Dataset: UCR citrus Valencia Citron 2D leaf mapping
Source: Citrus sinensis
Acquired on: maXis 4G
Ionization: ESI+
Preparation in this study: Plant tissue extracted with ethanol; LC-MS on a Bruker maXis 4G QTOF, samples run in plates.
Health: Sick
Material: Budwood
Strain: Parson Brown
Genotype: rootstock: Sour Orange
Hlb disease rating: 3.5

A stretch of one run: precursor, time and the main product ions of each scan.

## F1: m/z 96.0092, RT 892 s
m=96.006 i=100
m=85.012 i=68
m=87.002 i=55
m=81.035 i=50
m=93.032 i=42

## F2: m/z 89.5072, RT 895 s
m=87.004 i=100
m=78.000 i=5
m=86.009 i=2

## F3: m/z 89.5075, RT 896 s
m=87.004 i=100
m=86.005 i=6
m=77.999 i=4
m=88.005 i=2
m=87.097 i=1

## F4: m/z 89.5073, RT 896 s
m=87.004 i=100
m=77.999 i=7
m=86.005 i=4

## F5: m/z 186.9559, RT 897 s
m=181.949 i=100
m=118.943 i=51
m=117.980 i=45
m=128.950 i=30
m=177.978 i=28
m=136.952 i=27
m=163.938 i=27
m=145.929 i=27
m=141.957 i=26
m=113.964 i=25

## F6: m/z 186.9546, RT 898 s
m=181.951 i=100
m=163.941 i=53
m=114.969 i=28
m=153.955 i=27
m=146.960 i=25
m=182.953 i=24
m=128.948 i=21
m=121.968 i=19
m=118.941 i=15
m=145.930 i=14

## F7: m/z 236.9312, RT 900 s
m=213.923 i=100
m=169.932 i=74
m=168.923 i=53
m=204.946 i=40
m=203.935 i=29
m=231.934 i=24
m=167.917 i=20
m=178.923 i=20
m=186.937 i=18
m=231.910 i=17

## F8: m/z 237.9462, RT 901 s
m=213.922 i=100
m=231.931 i=68
m=203.939 i=25
m=201.924 i=23
m=169.928 i=18
m=168.927 i=18
m=185.928 i=17
m=167.915 i=16
m=204.951 i=13
m=212.964 i=12
